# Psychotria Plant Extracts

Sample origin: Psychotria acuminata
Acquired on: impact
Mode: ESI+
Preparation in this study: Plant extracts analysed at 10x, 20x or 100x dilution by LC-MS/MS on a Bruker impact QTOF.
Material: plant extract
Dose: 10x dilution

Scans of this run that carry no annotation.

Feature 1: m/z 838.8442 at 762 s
226.9507 100
362.9291 59
430.9134 39
158.9629 16
202.1476 15
294.9387 14
364.9233 12
266.9559 11
339.1427 11
266.8942 11
363.9316 11
809.4221 11
566.9000 10
210.1715 10
429.3042 10
667.5622 10
228.9590 9
388.8449 9

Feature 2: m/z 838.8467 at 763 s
226.9530 100
362.9231 40
158.9647 25
294.9386 19
198.8810 14
430.9199 13
175.9976 12
566.9092 11
566.8629 11
300.8440 10
521.1009 10
391.8999 10
160.9711 10
399.8434 10
432.9320 10
326.9389 9
265.9513 9
569.9163 9

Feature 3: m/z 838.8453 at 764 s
226.9521 100
362.9258 71
158.9637 33
430.9144 32
294.9392 18
541.5469 12
354.9058 11
364.9151 11
707.8975 11
174.9640 10
404.8535 10
436.9165 10
776.0471 10
205.0981 10
391.2263 10
416.8060 10
129.9858 9
200.9521 9

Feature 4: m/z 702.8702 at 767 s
226.9525 100
158.9660 28
227.9529 14
430.9323 12
228.9377 11
295.0998 11
98.8962 11
362.9403 10
172.9768 10
144.0789 9
219.1285 9
311.3244 9
294.9446 9
159.9677 8
294.9220 8
635.8992 8
162.0511 8
613.0417 8

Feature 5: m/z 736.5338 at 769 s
736.5308 100
320.2617 22
226.9525 14
158.9619 13
492.3102 9
259.1122 8
265.9654 8
144.0842 8
733.7863 8
200.8619 8
244.9707 7
329.2317 7
733.5486 7
464.3075 7
241.1232 7
465.1828 7
499.2899 7
436.3095 6

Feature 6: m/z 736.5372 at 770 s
736.5361 100
226.9502 21
158.9632 15
482.3117 10
362.9202 8
574.4745 8
483.3236 7
552.3510 6
228.9500 6
424.1527 6
430.9117 6
127.0372 5
671.3987 5
718.5236 5
670.8832 5
665.5583 5
329.2376 5
431.9061 5

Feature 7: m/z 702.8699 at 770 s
226.9520 100
158.9661 37
362.9276 17
673.4477 12
309.1619 10
664.9576 9
265.9651 9
281.1421 9
108.9508 9
672.4151 8
224.8160 8
388.8568 8
433.2597 8
440.9368 8
498.9037 8
700.3307 8
700.4992 8
270.9150 8

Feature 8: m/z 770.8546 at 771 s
226.9499 100
158.9650 28
362.9255 26
227.9585 9
430.9206 9
363.9253 7
143.9931 6
226.8828 6
278.7577 6
197.0582 6
767.6490 6
757.2569 6
311.3002 5
634.8715 5
725.0790 5
195.0100 5
371.1583 5
242.9317 5

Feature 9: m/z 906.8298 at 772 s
226.9517 100
430.9101 33
362.9289 27
158.9682 22
227.9523 18
498.8943 18
566.8917 13
265.9683 12
134.9265 11
319.8882 10
874.0416 10
295.9315 9
431.9366 9
474.8744 9
329.2429 9
626.2953 9
300.0578 9
207.0383 9

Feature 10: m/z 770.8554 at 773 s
226.9515 100
158.9637 31
362.9267 22
294.9349 11
159.9784 10
363.9235 10
180.1299 9
104.0178 8
165.9071 8
498.9059 7
430.9208 7
178.9991 7
364.9265 7
194.9903 6
242.9345 6
295.0894 6
376.9470 6
227.9567 6

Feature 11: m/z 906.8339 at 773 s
226.9514 100
158.9615 46
362.9249 38
430.9125 20
431.9096 14
227.9539 13
498.8968 13
129.9903 11
319.7205 11
201.1355 11
295.1886 11
499.3697 10
355.0740 10
429.0974 10
233.9821 10
242.9314 10
356.0765 10
430.9712 10

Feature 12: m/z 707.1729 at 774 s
707.1631 100
226.9522 38
158.9646 29
159.9712 14
208.0302 12
270.9837 11
160.9713 10
156.9389 10
345.1801 10
682.4694 10
265.9550 10
362.9298 9
347.7845 9
642.5167 9
298.9116 9
200.9495 9
393.0397 8
306.9401 8

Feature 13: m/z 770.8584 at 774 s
226.9516 100
158.9631 30
362.9328 19
430.9089 17
227.9562 14
756.2711 12
294.9373 12
192.0336 9
707.1716 9
401.9318 9
243.9426 8
292.9500 8
329.2500 8
567.8707 8
159.9574 8
284.9121 7
112.1292 7
343.1715 7

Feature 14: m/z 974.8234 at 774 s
226.9510 100
430.9147 39
362.9245 35
498.8965 32
227.9555 18
363.9359 13
265.9617 12
566.8894 12
502.8900 11
331.2139 11
405.4468 10
673.8812 10
716.1512 10
431.9182 10
392.0578 9
508.9200 9
563.8323 9
158.9628 9

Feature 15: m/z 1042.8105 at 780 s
226.9512 100
498.8933 27
430.9174 17
566.9028 15
566.8725 11
265.9735 10
362.9203 10
106.9513 10
523.8677 10
431.9159 9
914.1446 9
770.8401 8
364.9311 8
995.3957 8
635.8653 8
1039.0593 8
221.1546 8
158.9640 7

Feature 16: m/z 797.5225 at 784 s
797.5196 100
519.2897 39
145.0502 9
226.9438 9
520.2894 8
243.0855 7
247.0650 7
521.2787 7
521.2971 7
123.0819 7
252.8868 7
158.9660 6
148.1201 6
520.5460 6
335.2574 6
339.9046 6
127.0368 6
149.1319 6

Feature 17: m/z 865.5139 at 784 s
797.5146 100
798.5099 99
519.2914 54
226.9492 40
520.2957 28
799.5076 25
299.0597 18
800.5028 18
279.8979 17
819.4814 17
551.3116 17
335.2517 16
282.0664 16
261.2270 15
583.8642 15
221.0977 14
97.0267 14
158.9565 14

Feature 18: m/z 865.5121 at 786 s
797.5163 100
519.2906 55
798.5231 41
520.3013 23
800.5297 13
799.5129 13
335.2544 6
243.0854 6
798.6011 5
133.1043 5
323.1973 5
559.2812 5
299.0723 4
411.0978 4

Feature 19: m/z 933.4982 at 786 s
797.5145 100
798.5203 44
519.2948 31
520.2908 20
798.5856 10
799.5251 10
226.9528 8
261.2220 6
335.2638 6
259.1993 5
260.0781 5
262.2266 5
158.9649 5
277.9616 5
419.4160 5
97.0271 5
351.3538 5
397.2262 5

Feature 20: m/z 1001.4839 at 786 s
797.5162 100
798.5246 84
799.5092 43
519.2955 39
819.4819 33
559.2979 32
299.0770 27
520.2907 24
819.4958 21
820.4996 18
323.1910 17
259.0773 16
537.9142 15
158.9686 14
822.5049 14
281.0642 14
677.5663 13
226.9564 13

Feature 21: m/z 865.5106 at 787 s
797.5168 100
798.5160 58
519.2966 30
799.5206 16
320.8669 12
520.2935 12
820.4988 10
391.9121 10
158.9635 9
181.9565 8
798.7272 7
260.0808 7
168.9823 6
300.0750 6
323.2049 6
852.5339 6
184.8891 6
243.0878 6

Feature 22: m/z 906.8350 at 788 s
226.9524 100
430.9191 51
362.9270 44
158.9617 25
797.5133 19
364.9267 18
885.5767 14
417.9410 12
886.3231 12
200.9495 11
219.1052 11
498.9408 11
797.3610 11
311.3002 11
149.0472 11
237.0275 11
431.9240 11
453.2669 11

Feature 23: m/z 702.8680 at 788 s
158.9632 100
226.9503 80
362.9303 13
129.9874 11
688.2305 7
553.2759 6
145.0862 6
227.9564 6
700.4445 6
320.9919 6
500.2679 5
216.9197 5
159.9624 5
265.9546 5
281.1212 5
423.9056 5
503.3129 5
684.2993 5

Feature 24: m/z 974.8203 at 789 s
226.9498 100
430.9101 47
362.9262 41
294.9418 20
498.9038 16
634.8964 15
418.9129 14
197.0772 11
743.5378 11
657.3460 10
317.3260 10
227.9552 10
336.9279 10
625.8703 10
525.8129 10
665.5718 9
702.8116 9
704.8127 9

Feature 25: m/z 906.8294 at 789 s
226.9519 100
362.9294 36
430.9135 34
283.2578 11
540.8748 8
243.9434 8
140.9519 8
491.8899 7
158.9627 7
160.7967 7
294.9831 7
357.2639 7
299.0545 7
294.9411 6
226.8546 6
567.9120 6
265.9627 6
310.8992 6

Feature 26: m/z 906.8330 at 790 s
226.9509 100
158.9644 29
362.9273 23
430.9120 17
294.9334 11
227.9570 10
334.9512 9
564.2241 8
629.8259 8
283.2736 8
285.0045 8
295.0040 8
316.9472 8
862.0081 8
542.9280 8
554.2087 8
626.9272 8
702.8601 8

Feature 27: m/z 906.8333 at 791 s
226.9513 100
362.9272 57
430.9110 34
158.9648 27
294.9352 16
498.9107 15
351.2305 12
283.2672 11
163.0081 11
265.9648 10
229.9783 10
519.3316 9
109.9441 9
513.3168 9
164.9552 8
133.0858 8
434.5287 8
775.6000 8

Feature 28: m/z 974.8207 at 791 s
226.9522 100
430.9117 34
362.9287 33
158.9651 26
498.8857 15
294.9357 14
160.0637 12
533.3951 11
258.0885 10
243.9458 9
265.9659 9
227.9505 9
366.9034 9
242.9165 9
363.9206 9
469.9392 9
605.9039 8
177.0663 8

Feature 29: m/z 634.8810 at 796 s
226.9518 100
158.9652 64
362.9290 14
221.1279 13
598.3822 13
120.1346 13
113.0627 12
294.9415 12
227.9526 11
265.9553 10
228.9560 10
102.8561 9
349.9184 9
253.8659 9
271.0493 9
605.3792 9
463.1507 9
566.2927 8

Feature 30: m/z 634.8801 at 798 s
226.9506 100
158.9640 29
291.8954 12
633.0382 11
465.2181 10
227.9564 9
132.9137 9
354.3370 9
131.8946 9
340.3683 9
283.2654 8
417.3518 8
633.3137 8
497.1187 8
362.9231 8
226.8250 8
294.9364 7
381.1600 7

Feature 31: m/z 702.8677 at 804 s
226.9505 100
158.9641 46
362.9311 13
669.4689 9
305.1786 9
159.9680 8
173.0636 7
447.9103 7
652.9113 7
439.1585 7
363.9167 7
175.0381 6
195.1047 6
224.7595 6
434.9146 6
447.2998 6
282.1342 6
294.9380 6

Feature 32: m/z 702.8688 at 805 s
226.9517 100
158.9646 53
227.9535 12
228.9605 12
304.9774 9
178.9998 8
210.0133 8
203.2106 8
226.2123 8
96.9233 7
294.9384 7
99.0470 7
216.9310 7
636.3834 7
206.8841 7
329.2508 7
538.2377 7
109.1194 7

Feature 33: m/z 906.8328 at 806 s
226.9515 100
362.9285 33
158.9664 24
430.9146 21
294.9387 19
774.5245 19
773.5165 18
283.2689 14
634.9014 12
495.2794 11
129.9840 8
181.0774 8
379.9142 8
875.5505 8
167.0530 8
191.0260 8
498.9181 8
598.8608 8

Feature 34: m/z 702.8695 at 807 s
226.9539 100
158.9649 47
430.9162 15
227.9607 13
214.1141 10
362.9239 9
225.9606 9
295.0868 9
699.4625 9
228.9563 9
298.9146 9
604.9441 9
670.0180 9
632.9680 8
144.0816 8
176.9815 8
211.8428 8
255.9475 8

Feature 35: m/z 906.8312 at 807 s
226.9521 100
362.9258 66
430.9181 33
773.5244 31
158.9660 19
774.5158 17
227.9586 15
377.2147 11
137.8811 11
283.2821 11
283.2520 10
883.5947 10
239.1068 10
114.9094 10
558.2562 9
432.9164 9
225.0998 9
415.0455 9

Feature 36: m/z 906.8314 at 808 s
226.9516 100
362.9218 35
158.9649 19
430.9159 17
498.8994 15
294.9382 11
265.9622 11
566.8776 10
113.9575 8
265.9860 8
286.9042 7
865.1784 7
768.6468 7
227.9601 6
364.9305 6
431.0582 6
230.8600 6
362.0013 6

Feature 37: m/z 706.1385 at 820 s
226.9518 100
158.9638 41
362.9200 32
159.9679 20
227.9563 20
228.9470 14
149.1055 13
466.2957 13
226.0232 12
436.2517 11
495.2649 11
325.2967 10
498.9169 9
683.6088 9
265.9585 9
703.4838 9
594.7315 9
329.2465 8

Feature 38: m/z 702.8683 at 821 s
226.9508 100
158.9655 50
362.9323 11
700.4633 9
203.9146 8
134.0981 8
504.2308 8
421.2031 7
601.1175 7
325.0819 7
663.4095 7
682.3875 7
698.9844 7
498.9043 7
305.2484 6
161.1534 6
228.9463 6
432.8876 6

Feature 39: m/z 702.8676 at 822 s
226.9503 100
158.9638 55
362.9253 11
294.9388 10
698.9792 10
130.1019 9
202.0008 9
592.8459 8
191.0341 8
430.9220 8
120.8776 7
249.1322 7
700.4950 7
159.9622 7
179.8074 7
196.9859 7
295.9491 7
360.8784 6

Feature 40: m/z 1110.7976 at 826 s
226.9528 100
430.9143 45
362.9290 30
566.8914 24
634.8770 19
498.9033 13
227.0122 13
362.7216 13
324.9272 12
294.9402 12
521.2697 11
684.1711 11
149.8307 11
469.9249 10
637.8591 10
598.8839 10
129.9905 10
146.9143 10

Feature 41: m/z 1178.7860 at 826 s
226.9519 100
362.9218 50
430.9091 34
566.8827 23
294.9398 14
634.8712 14
375.9553 14
751.5883 13
198.9486 12
223.7430 12
295.9659 12
371.3348 12
635.8738 12
244.9617 11
363.9315 11
498.9095 11
540.2610 11
613.1018 11

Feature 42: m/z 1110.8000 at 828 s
226.9531 100
158.9670 40
430.9127 39
566.8861 38
362.9243 31
498.8894 24
401.9565 18
265.9650 15
129.9930 13
434.2510 12
431.9156 11
702.8592 11
308.2639 10
913.1046 10
434.1681 9
483.1951 9
361.0296 9
412.9965 9

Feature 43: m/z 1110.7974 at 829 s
226.9507 100
362.9251 76
294.9391 21
566.8943 16
430.9141 16
498.9015 16
100.0874 14
134.9982 13
429.1143 13
393.9121 12
158.9672 12
295.9485 11
401.9427 11
499.8996 11
227.9539 10
265.9631 10
326.9571 10
550.5932 10

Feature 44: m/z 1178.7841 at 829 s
226.9524 100
430.9075 78
566.8912 49
362.9246 33
158.9620 31
634.8628 25
498.9011 20
227.9481 20
208.0187 15
727.4225 15
428.6897 14
514.6651 14
333.2635 13
104.1113 12
1013.6242 12
455.1797 12
209.0048 11
629.0773 11

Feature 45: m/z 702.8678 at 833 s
226.9520 100
158.9632 25
227.9572 14
430.9189 13
699.4647 10
129.9952 8
227.0119 6
294.9348 6
364.9198 6
362.9254 6
104.9906 5
120.9848 5
169.0731 5
179.0075 5
228.9604 5
157.0663 5
230.9270 5
182.1420 5

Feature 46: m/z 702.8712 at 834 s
226.9517 100
158.9663 68
430.9049 16
698.9920 10
227.9553 7
701.1382 6
144.0867 6
226.8773 6
671.9108 6
331.2002 6
223.1454 6
197.9776 5
228.9577 5
688.3853 5
349.2084 5
699.4317 5
476.9334 5
541.0580 5

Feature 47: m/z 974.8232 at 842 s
226.9545 100
430.9132 31
158.9659 26
362.9296 23
566.8957 16
498.9100 11
294.9362 9
227.9559 7
226.2464 7
838.8982 7
651.8887 6
175.0498 6
153.9451 6
390.4310 6
538.8825 6
717.5049 6
149.1820 6
514.8814 6
